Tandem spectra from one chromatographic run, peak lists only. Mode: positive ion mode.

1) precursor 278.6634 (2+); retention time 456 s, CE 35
[56.0502, 7]
[70.0658, 33]
[72.0814, 59]
[84.0813, 9]
[101.0713, 43]
[104.0532, 22]
[127.0867, 10]
[129.0660, 13]
[129.1023, 13]
[130.0862, 9]
[147.1126, 11]
[149.0234, 100]
[175.1191, 23]
[255.1451, 14]
[272.1714, 11]
[312.1664, 16]
[329.1928, 49]
[428.2610, 31]

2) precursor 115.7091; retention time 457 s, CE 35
[70.0658, 100]

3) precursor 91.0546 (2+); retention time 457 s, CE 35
[54.4833, 7]
[60.5018, 6]
[62.7463, 7]
[65.0392, 10]
[65.1218, 7]
[65.2142, 7]
[65.2635, 8]
[67.8462, 8]
[72.0814, 23]
[73.6235, 7]
[73.7051, 7]
[80.1869, 9]
[83.6633, 7]
[91.0547, 100]
[127.1319, 7]
[132.7171, 8]
[133.5344, 8]
[169.8359, 10]

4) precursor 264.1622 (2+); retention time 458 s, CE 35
[70.0658, 68]
[72.0815, 34]
[84.0814, 22]
[86.0605, 20]
[86.0970, 100]
[127.0867, 30]
[129.1024, 92]
[144.0656, 23]
[147.1129, 19]
[171.0766, 18]
[186.0762, 17]
[207.6207, 30]
[226.1550, 20]
[244.1655, 66]
[246.0971, 17]
[301.1867, 33]
[372.2235, 25]
[414.2342, 49]

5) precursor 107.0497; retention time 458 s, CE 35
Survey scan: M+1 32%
[58.0132, 7]
[58.0659, 9]
[58.0844, 6]
[65.0827, 8]
[65.0872, 6]
[79.0549, 8]
[95.0418, 7]
[107.0494, 100]

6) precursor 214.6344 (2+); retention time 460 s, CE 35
[70.0658, 21]
[72.0814, 75]
[84.0813, 34]
[90.0919, 16]
[110.0714, 12]
[111.0748, 18]
[127.0868, 10]
[129.1023, 9]
[156.0768, 16]
[157.0802, 35]
[168.1131, 100]
[169.1165, 10]
[175.1188, 25]
[196.0909, 14]
[203.5516, 9]
[272.1713, 11]
[304.8803, 9]
[329.1930, 29]

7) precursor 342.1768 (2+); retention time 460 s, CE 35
[70.0658, 100]
[84.0814, 9]
[101.0714, 8]
[116.0709, 9]
[127.0868, 26]
[129.0662, 9]
[129.1025, 29]
[155.0816, 12]
[175.1190, 15]
[226.1552, 13]
[244.1657, 13]
[255.1452, 12]
[272.1712, 10]
[278.1478, 54]
[278.6493, 12]
[329.1929, 33]
[440.2245, 9]
[458.2356, 26]

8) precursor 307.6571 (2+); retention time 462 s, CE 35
[70.0658, 100]
[104.0532, 9]
[127.0867, 84]
[128.0900, 6]
[140.0818, 8]
[143.1179, 7]
[153.1022, 8]
[155.0815, 36]
[158.0924, 11]
[175.1189, 30]
[255.1448, 16]
[272.1714, 8]
[279.1470, 8]
[312.1662, 9]
[329.1928, 45]
[330.1968, 7]
[460.2331, 53]
[461.2374, 11]

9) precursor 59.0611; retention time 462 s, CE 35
[54.0876, 1]
[59.0611, 100]

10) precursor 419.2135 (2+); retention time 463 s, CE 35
[70.0658, 100]
[84.0812, 12]
[86.0969, 11]
[115.0867, 10]
[116.0707, 8]
[127.0866, 58]
[129.1023, 27]
[147.1126, 10]
[155.0813, 48]
[175.1191, 18]
[187.1075, 20]
[197.1028, 11]
[244.1284, 9]
[255.1446, 10]
[278.1472, 9]
[329.1931, 18]
[555.2879, 10]
[612.3084, 9]

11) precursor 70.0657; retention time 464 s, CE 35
[68.0501, 2]
[70.0658, 100]

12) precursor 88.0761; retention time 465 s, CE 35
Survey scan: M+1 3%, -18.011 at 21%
[70.0658, 4]
[72.0450, 2]
[76.8791, 1]
[88.0762, 100]

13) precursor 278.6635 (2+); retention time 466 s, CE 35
[56.0503, 9]
[70.0658, 42]
[72.0814, 38]
[84.0813, 17]
[101.0713, 20]
[104.0532, 29]
[115.0867, 5]
[129.0660, 7]
[129.1023, 25]
[130.0864, 15]
[147.1128, 27]
[149.0233, 100]
[175.1189, 17]
[255.1450, 8]
[272.1714, 6]
[312.1659, 6]
[329.1930, 31]
[428.2619, 14]

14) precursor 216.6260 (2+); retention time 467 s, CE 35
[60.0453, 21]
[70.0658, 42]
[72.0814, 28]
[83.0610, 23]
[84.0450, 27]
[84.0813, 100]
[86.0608, 21]
[86.0970, 26]
[106.0504, 25]
[110.0718, 23]
[120.0810, 23]
[126.0551, 70]
[129.1024, 64]
[130.0865, 36]
[171.0763, 50]
[175.1193, 39]
[199.0713, 100]
[288.2038, 23]

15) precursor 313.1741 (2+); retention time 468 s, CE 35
[70.0658, 100]
[84.0812, 11]
[110.0715, 9]
[127.0866, 16]
[141.1021, 13]
[155.0814, 12]
[169.0971, 11]
[175.1192, 17]
[192.0326, 44]
[193.1334, 12]
[204.2985, 12]
[249.1450, 42]
[249.6463, 10]
[255.1448, 9]
[304.8699, 12]
[329.1930, 30]
[400.2299, 50]
[401.2316, 15]

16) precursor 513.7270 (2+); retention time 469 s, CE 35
[84.0451, 12]
[86.0606, 99]
[110.0713, 13]
[127.0868, 37]
[129.1024, 20]
[143.0818, 26]
[147.0764, 22]
[155.0815, 22]
[156.0769, 28]
[171.0764, 51]
[189.0867, 26]
[242.1135, 33]
[260.1242, 100]
[261.1272, 18]
[268.1286, 12]
[304.8696, 11]
[339.1663, 19]
[467.2236, 13]

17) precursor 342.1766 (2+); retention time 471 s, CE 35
[70.0658, 100]
[101.0712, 8]
[127.0866, 22]
[129.0660, 10]
[129.1023, 19]
[155.0815, 11]
[175.1190, 13]
[244.1655, 6]
[255.1452, 7]
[272.1715, 11]
[278.1476, 74]
[278.6493, 21]
[306.6587, 10]
[312.1657, 8]
[329.1928, 35]
[440.2245, 13]
[458.2353, 32]
[555.2874, 6]

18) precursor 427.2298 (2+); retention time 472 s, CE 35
[70.0658, 46]
[86.0606, 53]
[86.0969, 32]
[101.0713, 24]
[127.0868, 18]
[143.0815, 29]
[155.0816, 18]
[171.0763, 100]
[175.1190, 14]
[255.1451, 25]
[284.1614, 18]
[312.1668, 15]
[363.2004, 45]
[363.7011, 20]
[425.2135, 21]
[442.2404, 89]
[443.2438, 15]
[612.3456, 16]

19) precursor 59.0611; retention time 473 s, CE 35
[58.0659, 5]
[59.0611, 100]

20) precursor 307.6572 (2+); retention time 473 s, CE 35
[70.0658, 100]
[104.0534, 10]
[127.0867, 65]
[140.0821, 8]
[143.1179, 8]
[153.1025, 9]
[155.0815, 31]
[158.0925, 12]
[175.1189, 31]
[202.0290, 13]
[255.1454, 10]
[272.1714, 8]
[279.1474, 9]
[304.8643, 13]
[312.1661, 10]
[329.1929, 35]
[460.2330, 41]
[461.2357, 10]

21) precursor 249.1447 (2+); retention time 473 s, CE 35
[70.0658, 100]
[71.0691, 4]
[72.0814, 12]
[73.0847, 6]
[84.0812, 4]
[100.0218, 4]
[104.0708, 5]
[141.1022, 12]
[146.0271, 14]
[158.0923, 5]
[175.1188, 11]
[184.1163, 5]
[249.1452, 4]
[255.1449, 13]
[312.1664, 6]
[329.1931, 16]
[400.2300, 33]
[401.2312, 4]

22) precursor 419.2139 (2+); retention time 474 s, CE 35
[70.0658, 100]
[115.0867, 9]
[127.0867, 62]
[129.1023, 15]
[155.0814, 55]
[158.0921, 8]
[175.1191, 13]
[187.1076, 8]
[226.1187, 13]
[255.1448, 11]
[278.1479, 19]
[286.1508, 18]
[287.1537, 9]
[329.1932, 21]
[458.2339, 11]
[555.2883, 14]
[612.3098, 16]
[683.3448, 9]

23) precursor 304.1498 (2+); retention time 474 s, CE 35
[70.0658, 23]
[72.0814, 28]
[84.0813, 100]
[86.0969, 25]
[113.0599, 49]
[127.0502, 18]
[129.1024, 80]
[130.0862, 16]
[132.1018, 22]
[147.1128, 24]
[148.0603, 16]
[173.1283, 14]
[187.0711, 12]
[205.0818, 15]
[227.1023, 18]
[243.1702, 18]
[260.1966, 34]
[287.1232, 14]

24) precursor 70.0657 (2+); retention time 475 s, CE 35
[53.9300, 1]
[58.1915, 1]
[62.7055, 1]
[65.1239, 1]
[65.1879, 1]
[65.3039, 1]
[68.0502, 2]
[70.0658, 100]
[72.4493, 1]
[76.6974, 1]
[83.5382, 1]
[86.9744, 1]
[88.0643, 1]
[100.1848, 1]
[107.2736, 1]
[135.0709, 1]

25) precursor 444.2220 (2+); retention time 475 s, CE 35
[70.0658, 84]
[84.0814, 23]
[86.0606, 100]
[86.0969, 32]
[101.0714, 41]
[120.0809, 39]
[127.0868, 15]
[129.1022, 30]
[143.0815, 43]
[155.0813, 17]
[171.0764, 91]
[175.1190, 18]
[255.1446, 17]
[260.1241, 49]
[380.1952, 17]
[380.6949, 19]
[425.2135, 15]
[442.2401, 48]

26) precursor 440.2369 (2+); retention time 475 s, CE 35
[70.0658, 81]
[86.0605, 15]
[86.0969, 24]
[104.0708, 16]
[127.0867, 100]
[136.0757, 8]
[143.0813, 15]
[155.0814, 82]
[171.0764, 19]
[183.1490, 24]
[204.4691, 10]
[255.1446, 13]
[425.2139, 11]
[442.2421, 10]
[555.2890, 24]
[612.3092, 42]
[613.3104, 14]
[725.3917, 10]

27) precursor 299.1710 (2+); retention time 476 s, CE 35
[70.0658, 100]
[84.0812, 27]
[101.0712, 18]
[110.0713, 23]
[127.0864, 20]
[129.0657, 23]
[129.1022, 28]
[136.0617, 34]
[155.0814, 24]
[166.0723, 49]
[209.1033, 23]
[226.1179, 22]
[235.1421, 56]
[244.1651, 21]
[301.0589, 19]
[301.1861, 36]
[372.2239, 26]
[469.2776, 22]

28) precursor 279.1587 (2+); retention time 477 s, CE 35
[57.0707, 6]
[70.0658, 13]
[72.0814, 9]
[84.0813, 2]
[101.0713, 7]
[104.0532, 2]
[127.0867, 2]
[129.1023, 3]
[130.0862, 3]
[147.1126, 3]
[149.0233, 100]
[150.0264, 3]
[175.1190, 5]
[203.8026, 3]
[221.0180, 2]
[304.8775, 3]
[329.1922, 7]
[428.2613, 4]

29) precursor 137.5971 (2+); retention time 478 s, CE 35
[55.0550, 19]
[60.0564, 17]
[64.9753, 7]
[65.0366, 9]
[67.6645, 7]
[70.0658, 50]
[70.4553, 7]
[70.4970, 9]
[72.0815, 100]
[79.9477, 8]
[92.0581, 10]
[116.0708, 24]
[120.0526, 10]
[130.0975, 10]
[158.0925, 13]
[175.0203, 8]
[175.1189, 44]
[203.9289, 22]

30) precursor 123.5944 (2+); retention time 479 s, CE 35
[55.0550, 13]
[62.6119, 4]
[65.0758, 4]
[67.6186, 4]
[67.6291, 4]
[70.4979, 5]
[72.0814, 67]
[80.0500, 13]
[84.0813, 100]
[85.0847, 5]
[95.0495, 27]
[95.0608, 59]
[96.0447, 9]
[97.0764, 11]
[102.6294, 4]
[107.0607, 19]
[109.0637, 10]
[130.0863, 25]

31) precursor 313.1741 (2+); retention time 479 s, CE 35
[70.0658, 100]
[101.0713, 10]
[127.0866, 24]
[129.0659, 13]
[141.1022, 15]
[155.0815, 13]
[169.0972, 7]
[175.1190, 15]
[192.0323, 20]
[226.1185, 7]
[249.1450, 66]
[249.6464, 16]
[255.1449, 16]
[329.1928, 36]
[383.2036, 7]
[400.2298, 71]
[401.2331, 11]
[497.2820, 10]

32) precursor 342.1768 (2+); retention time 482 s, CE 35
[70.0658, 100]
[84.0813, 6]
[101.0713, 6]
[110.0716, 6]
[127.0867, 33]
[129.0660, 8]
[129.1022, 16]
[155.0814, 15]
[169.0607, 7]
[175.1188, 14]
[255.1452, 10]
[272.1716, 8]
[278.1479, 65]
[278.6497, 13]
[306.6583, 6]
[329.1929, 30]
[440.2251, 14]
[458.2354, 22]

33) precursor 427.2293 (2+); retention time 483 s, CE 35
[70.0658, 38]
[86.0606, 57]
[86.0970, 23]
[101.0713, 29]
[110.0715, 11]
[143.0815, 34]
[155.0816, 10]
[171.0764, 100]
[175.1188, 11]
[255.1447, 17]
[284.1610, 14]
[304.8728, 11]
[363.2004, 47]
[363.7013, 20]
[425.2131, 18]
[442.2406, 89]
[443.2438, 20]
[612.3465, 16]

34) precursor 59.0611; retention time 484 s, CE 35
[58.0659, 9]
[59.0611, 100]

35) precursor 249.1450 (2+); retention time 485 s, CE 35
[70.0658, 100]
[71.0691, 5]
[72.0815, 18]
[73.0848, 7]
[84.0813, 6]
[110.0716, 6]
[132.0115, 7]
[141.1021, 11]
[146.0270, 25]
[147.1128, 6]
[148.0605, 8]
[148.1163, 6]
[175.1190, 10]
[249.1454, 7]
[255.1446, 9]
[329.1929, 13]
[400.2302, 34]
[401.2339, 7]

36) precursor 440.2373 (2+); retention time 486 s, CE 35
[70.0658, 62]
[86.0606, 12]
[86.0969, 17]
[104.0710, 10]
[127.0867, 98]
[143.0815, 15]
[155.0815, 100]
[171.0763, 14]
[183.1492, 18]
[250.1549, 12]
[255.1449, 10]
[278.1476, 9]
[442.2403, 9]
[555.2883, 29]
[556.2892, 9]
[612.3094, 54]
[613.3126, 19]
[725.3934, 10]

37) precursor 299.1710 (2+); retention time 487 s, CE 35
[70.0658, 100]
[84.0814, 22]
[101.0713, 18]
[110.0716, 21]
[127.0866, 30]
[129.0660, 25]
[129.1023, 22]
[136.0618, 14]
[147.1126, 16]
[155.0814, 18]
[166.0724, 64]
[226.1188, 15]
[235.1419, 45]
[244.1657, 37]
[301.1873, 29]
[372.2232, 31]
[469.2763, 25]
[526.2994, 19]

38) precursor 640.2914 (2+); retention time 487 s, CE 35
[127.0867, 45]
[129.1024, 18]
[143.0816, 33]
[155.0816, 37]
[169.0972, 16]
[171.0764, 100]
[187.1078, 12]
[226.1190, 26]
[255.1451, 16]
[268.1292, 29]
[312.1669, 14]
[318.1294, 63]
[339.1662, 14]
[396.1883, 19]
[415.1821, 87]
[481.2755, 22]
[509.2710, 19]
[585.2524, 46]

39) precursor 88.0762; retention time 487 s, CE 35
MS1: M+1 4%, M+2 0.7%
[53.0394, 1]
[70.0658, 4]
[72.0451, 2]
[88.0762, 100]

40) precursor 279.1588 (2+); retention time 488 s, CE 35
[57.0707, 5]
[70.0658, 6]
[72.0814, 4]
[84.0815, 3]
[101.0714, 2]
[149.0233, 100]
[150.0268, 5]
[175.1192, 2]
[329.1932, 4]

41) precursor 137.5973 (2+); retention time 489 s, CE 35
[55.0550, 24]
[58.0373, 7]
[60.0564, 44]
[62.4885, 7]
[62.5606, 7]
[64.9886, 8]
[65.0197, 7]
[67.5448, 7]
[70.0658, 57]
[72.0815, 100]
[73.0848, 8]
[116.0709, 37]
[130.0976, 19]
[158.0928, 14]
[175.1188, 54]
[176.1223, 8]
[205.7208, 7]
[207.8925, 7]

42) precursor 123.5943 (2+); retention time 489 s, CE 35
[55.0550, 15]
[56.0503, 2]
[70.5706, 2]
[72.0814, 79]
[73.0849, 2]
[80.0503, 4]
[83.0608, 4]
[84.0813, 100]
[85.0846, 6]
[95.0496, 7]
[95.0608, 43]
[96.0450, 3]
[97.0764, 8]
[107.0607, 18]
[109.0638, 7]
[130.0863, 26]
[131.0899, 3]
[203.6225, 4]

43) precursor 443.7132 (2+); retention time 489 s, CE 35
[70.0658, 47]
[84.0814, 17]
[86.0606, 100]
[101.0713, 50]
[129.0661, 17]
[129.1025, 30]
[143.0814, 27]
[171.0763, 33]
[175.1191, 18]
[255.1452, 13]
[299.1346, 26]
[312.1663, 11]
[329.1931, 25]
[379.6843, 71]
[380.1863, 35]
[460.2333, 22]
[645.3129, 20]
[646.3165, 11]

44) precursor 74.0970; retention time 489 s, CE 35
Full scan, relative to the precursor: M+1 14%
[50.3868, 3]
[52.3985, 3]
[54.0645, 3]
[54.9485, 3]
[56.0502, 22]
[57.0342, 7]
[59.1899, 3]
[64.9505, 4]
[64.9588, 2]
[64.9661, 3]
[65.0180, 3]
[65.0375, 4]
[66.7824, 2]
[67.5938, 3]
[67.6809, 3]
[70.3571, 3]
[70.4867, 3]
[74.0970, 100]

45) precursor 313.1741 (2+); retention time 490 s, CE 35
[70.0658, 100]
[101.0714, 10]
[127.0867, 23]
[129.0659, 10]
[141.1023, 15]
[155.0816, 15]
[169.0970, 8]
[175.1189, 14]
[192.0325, 36]
[226.1186, 9]
[249.1451, 58]
[249.6468, 16]
[255.1452, 16]
[329.1929, 35]
[383.2035, 7]
[400.2300, 69]
[401.2331, 11]
[497.2827, 11]

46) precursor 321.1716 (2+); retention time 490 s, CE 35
[60.0452, 13]
[70.0658, 100]
[117.0661, 15]
[127.0867, 20]
[141.1021, 15]
[145.0608, 13]
[155.0815, 12]
[169.0972, 7]
[175.1190, 17]
[249.1451, 60]
[249.6465, 14]
[255.1450, 15]
[312.1663, 9]
[329.1929, 35]
[383.2031, 6]
[400.2301, 65]
[401.2340, 10]
[497.2830, 13]

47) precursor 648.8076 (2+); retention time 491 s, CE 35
[127.0868, 16]
[129.1023, 29]
[143.0814, 24]
[155.0815, 18]
[171.0764, 91]
[189.0870, 14]
[226.1184, 15]
[268.1288, 32]
[318.1295, 74]
[339.1673, 19]
[396.1871, 18]
[415.1819, 100]
[416.1835, 21]
[481.2760, 31]
[509.2701, 20]
[585.2513, 91]
[586.2545, 25]
[695.3346, 25]

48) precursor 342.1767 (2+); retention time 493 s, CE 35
[70.0658, 100]
[84.0814, 10]
[110.0717, 14]
[127.0867, 38]
[129.1022, 22]
[141.0660, 10]
[155.0815, 26]
[157.0132, 9]
[175.1191, 10]
[192.0324, 14]
[193.0358, 12]
[255.1455, 8]
[278.1474, 28]
[304.8771, 8]
[329.1930, 28]
[400.2298, 10]
[458.2359, 10]
[497.2813, 9]

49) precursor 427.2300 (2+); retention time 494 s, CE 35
[70.0658, 84]
[84.0813, 15]
[86.0606, 57]
[86.0970, 28]
[101.0712, 22]
[110.0714, 19]
[129.1022, 16]
[143.0817, 27]
[155.0814, 15]
[171.0764, 100]
[175.1188, 18]
[255.1452, 23]
[284.1593, 18]
[363.2011, 25]
[363.7012, 18]
[425.2130, 17]
[442.2411, 64]
[443.2431, 14]

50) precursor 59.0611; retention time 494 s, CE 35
[58.0659, 7]
[58.0674, 1]
[58.9367, 1]
[59.0611, 100]

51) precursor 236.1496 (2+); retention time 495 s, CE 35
[70.0658, 100]
[70.4127, 12]
[72.0815, 21]
[79.9154, 12]
[84.0449, 23]
[84.0813, 45]
[113.0601, 18]
[129.1023, 91]
[130.0500, 32]
[135.2921, 11]
[146.0268, 18]
[147.0762, 13]
[172.0427, 34]
[181.1338, 12]
[190.0536, 19]
[210.1604, 17]
[218.0482, 18]
[219.0483, 19]

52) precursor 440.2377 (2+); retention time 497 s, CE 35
[70.0658, 71]
[86.0605, 12]
[86.0969, 23]
[127.0867, 94]
[143.0814, 15]
[155.0814, 100]
[171.0765, 12]
[175.1189, 10]
[183.1490, 20]
[212.1391, 10]
[240.1703, 10]
[250.1545, 12]
[255.1448, 17]
[442.2403, 13]
[555.2881, 29]
[612.3094, 56]
[613.3129, 17]
[725.3940, 9]

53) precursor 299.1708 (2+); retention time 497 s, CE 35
[70.0658, 100]
[84.0813, 24]
[98.0606, 22]
[101.0714, 25]
[110.0717, 23]
[127.0869, 26]
[129.0660, 21]
[129.1023, 28]
[136.0618, 37]
[155.0816, 18]
[166.0721, 38]
[226.1188, 19]
[226.1551, 20]
[235.1421, 66]
[244.1652, 34]
[301.1869, 36]
[372.2242, 29]
[469.2772, 26]

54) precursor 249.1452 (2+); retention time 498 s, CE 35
[70.0658, 100]
[72.0814, 7]
[84.0813, 8]
[110.0716, 4]
[127.0868, 5]
[132.0114, 20]
[140.0824, 5]
[141.1022, 10]
[146.0270, 34]
[158.0926, 5]
[175.1191, 11]
[203.0484, 5]
[203.3555, 8]
[232.1179, 5]
[255.1447, 9]
[304.8730, 8]
[329.1927, 13]
[400.2302, 36]

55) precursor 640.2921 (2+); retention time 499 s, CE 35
[127.0867, 32]
[143.0815, 24]
[155.0815, 25]
[169.0972, 15]
[171.0764, 88]
[226.1187, 23]
[255.1448, 23]
[268.1289, 23]
[312.1663, 22]
[318.1294, 59]
[339.1663, 21]
[396.1876, 18]
[415.1821, 100]
[481.2772, 22]
[509.2714, 18]
[585.2512, 57]
[586.2545, 18]
[695.3348, 18]

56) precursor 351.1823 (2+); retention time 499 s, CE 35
[70.0658, 100]
[72.0814, 19]
[84.0814, 27]
[86.0607, 75]
[86.0971, 69]
[110.0717, 25]
[129.1024, 68]
[143.1180, 91]
[171.0765, 19]
[171.1124, 15]
[175.1191, 17]
[186.1238, 23]
[232.1402, 15]
[266.1295, 96]
[266.6306, 17]
[286.6563, 25]
[418.2047, 39]
[531.2517, 34]

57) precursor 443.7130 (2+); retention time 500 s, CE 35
[70.0658, 24]
[84.0449, 9]
[86.0606, 100]
[101.0713, 58]
[129.0659, 16]
[143.0815, 28]
[171.0764, 26]
[175.1190, 11]
[188.1029, 10]
[255.1450, 18]
[299.1347, 27]
[312.1665, 17]
[329.1931, 30]
[379.6840, 84]
[380.1856, 31]
[460.2333, 27]
[588.2919, 12]
[645.3128, 24]

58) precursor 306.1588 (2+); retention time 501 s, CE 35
[60.0564, 8]
[70.0658, 51]
[72.0814, 4]
[84.0813, 4]
[110.0715, 5]
[112.0873, 11]
[116.0709, 4]
[129.1023, 11]
[140.0818, 4]
[156.0768, 6]
[157.1081, 6]
[158.0924, 5]
[175.1190, 41]
[213.0980, 5]
[246.1267, 8]
[247.1107, 11]
[289.1326, 24]
[306.1594, 100]

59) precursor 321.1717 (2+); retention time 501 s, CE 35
[60.0451, 16]
[70.0658, 100]
[117.0660, 16]
[127.0867, 19]
[141.1022, 15]
[145.0607, 13]
[155.0813, 11]
[169.0971, 8]
[175.1190, 15]
[249.1449, 67]
[249.6466, 14]
[255.1450, 14]
[312.1664, 9]
[329.1927, 33]
[383.2025, 6]
[400.2298, 67]
[401.2326, 10]
[497.2822, 12]

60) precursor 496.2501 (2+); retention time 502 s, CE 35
[70.0658, 100]
[84.0449, 21]
[86.0605, 32]
[86.0970, 23]
[129.0661, 22]
[136.0757, 26]
[143.1180, 21]
[155.0814, 28]
[171.0764, 25]
[172.1083, 20]
[175.1191, 48]
[202.1942, 21]
[240.0981, 24]
[283.1402, 27]
[304.8648, 24]
[326.1825, 22]
[369.2245, 66]
[651.3569, 36]

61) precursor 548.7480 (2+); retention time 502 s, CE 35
[84.0450, 47]
[86.0970, 16]
[101.0713, 21]
[127.0868, 34]
[129.0659, 14]
[129.1024, 16]
[149.0596, 15]
[155.0814, 30]
[183.1494, 14]
[213.0865, 15]
[226.0818, 12]
[229.1183, 16]
[229.1546, 100]
[240.0979, 13]
[241.0821, 24]
[243.1087, 15]
[369.1401, 15]
[483.1837, 13]

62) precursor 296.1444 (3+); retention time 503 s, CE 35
[64.9962, 16]
[70.0658, 48]
[72.0815, 32]
[84.0449, 20]
[84.0814, 32]
[86.0604, 19]
[101.0714, 26]
[104.0533, 21]
[110.0713, 24]
[129.1024, 32]
[174.0760, 16]
[175.1195, 19]
[204.2916, 16]
[204.3011, 27]
[299.0614, 100]
[299.1342, 28]
[304.8718, 40]
[329.1934, 21]

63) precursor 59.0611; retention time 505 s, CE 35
[50.9528, 1]
[52.9539, 1]
[59.0611, 100]

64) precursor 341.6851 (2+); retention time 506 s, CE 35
[70.0658, 42]
[74.0066, 11]
[101.0712, 7]
[110.0715, 6]
[127.0868, 10]
[146.0269, 9]
[148.0064, 6]
[155.0813, 8]
[175.1187, 5]
[192.0324, 100]
[193.0356, 5]
[194.0483, 6]
[203.3882, 5]
[226.1186, 5]
[277.6557, 17]
[329.1929, 14]
[439.2412, 5]
[457.2516, 9]

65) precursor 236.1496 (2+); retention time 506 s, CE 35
[70.0658, 78]
[72.0814, 12]
[84.0450, 30]
[84.0814, 40]
[98.0604, 10]
[129.1023, 100]
[130.0500, 32]
[140.6043, 10]
[148.0425, 14]
[172.0424, 17]
[181.1335, 9]
[183.1492, 11]
[190.0530, 10]
[202.2547, 32]
[217.0900, 18]
[227.1026, 13]
[304.8583, 10]
[304.8799, 21]

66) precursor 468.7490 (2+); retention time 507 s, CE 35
[70.0658, 100]
[84.0813, 13]
[86.0607, 32]
[86.0970, 34]
[110.0716, 14]
[127.0868, 95]
[129.1025, 18]
[132.1020, 18]
[136.0757, 12]
[143.0816, 13]
[155.0815, 96]
[171.0764, 13]
[183.1492, 18]
[312.1663, 12]
[482.2368, 17]
[612.3098, 26]
[669.3314, 50]
[670.3354, 15]

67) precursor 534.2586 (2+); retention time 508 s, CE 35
[84.0812, 35]
[86.0605, 12]
[86.0969, 13]
[127.0867, 78]
[129.1024, 100]
[141.1023, 18]
[155.0813, 74]
[169.0972, 12]
[171.0768, 13]
[186.1239, 27]
[191.0665, 11]
[208.1080, 16]
[212.1034, 13]
[226.1187, 40]
[229.1180, 18]
[255.1450, 11]
[283.1396, 19]
[785.3759, 13]

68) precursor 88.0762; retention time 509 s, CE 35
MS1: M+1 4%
[64.9933, 1]
[70.0657, 3]
[72.0451, 2]
[88.0762, 100]

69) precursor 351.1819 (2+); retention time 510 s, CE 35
[68.0502, 7]
[70.0658, 15]
[86.0606, 64]
[86.0969, 42]
[143.0814, 8]
[143.1179, 79]
[159.0767, 5]
[171.0763, 12]
[171.1127, 12]
[215.1140, 15]
[232.1402, 12]
[266.1295, 100]
[266.6313, 21]
[361.1828, 10]
[418.2041, 37]
[419.2067, 7]
[531.2517, 34]
[532.2549, 6]

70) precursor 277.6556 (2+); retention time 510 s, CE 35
[70.0658, 78]
[84.0813, 100]
[101.1077, 5]
[115.0868, 11]
[116.0709, 4]
[127.0866, 15]
[129.1023, 22]
[130.0862, 7]
[147.1127, 14]
[155.0815, 6]
[175.1190, 12]
[255.1447, 7]
[261.1264, 18]
[312.1673, 4]
[329.1932, 14]
[400.2308, 13]
[440.2251, 6]
[457.2502, 10]

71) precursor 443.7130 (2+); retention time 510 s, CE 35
[70.0658, 25]
[86.0605, 100]
[101.0713, 57]
[129.0659, 15]
[143.0815, 31]
[171.0763, 30]
[175.1189, 12]
[255.1448, 17]
[299.1347, 29]
[312.1664, 17]
[329.1929, 35]
[371.1708, 11]
[379.6839, 96]
[380.1853, 38]
[460.2333, 25]
[588.2914, 14]
[645.3134, 28]
[646.3158, 10]

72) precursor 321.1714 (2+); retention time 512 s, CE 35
[60.0451, 22]
[70.0658, 100]
[105.0663, 15]
[117.0661, 14]
[127.0868, 19]
[141.1022, 15]
[145.0607, 13]
[155.0814, 10]
[175.1191, 14]
[216.0975, 12]
[249.1451, 57]
[249.6467, 12]
[255.1451, 14]
[312.1662, 11]
[329.1929, 34]
[400.2300, 53]
[401.2337, 8]
[497.2815, 12]

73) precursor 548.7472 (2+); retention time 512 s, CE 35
[84.0450, 37]
[86.0968, 17]
[101.0713, 24]
[127.0867, 27]
[155.0813, 29]
[183.1492, 11]
[195.0764, 11]
[213.0869, 13]
[226.0820, 16]
[229.1181, 13]
[229.1544, 100]
[240.0972, 11]
[241.0813, 28]
[243.1086, 16]
[343.1726, 12]
[369.1397, 14]
[513.2422, 12]
[781.3634, 10]

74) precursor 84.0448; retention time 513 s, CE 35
[56.0502, 100]
[60.0442, 8]
[68.0250, 12]
[84.0449, 98]
[84.0475, 14]

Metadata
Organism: Bacteroides thetaiotaomicron
MS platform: Thermo Q-Exactive HF
Treatment: 13C-labelled inulin tracer
Time: 24 h
Method: HILIC-HRMS
Strain: ATCC 29148
Material: microbial cells
Dataset: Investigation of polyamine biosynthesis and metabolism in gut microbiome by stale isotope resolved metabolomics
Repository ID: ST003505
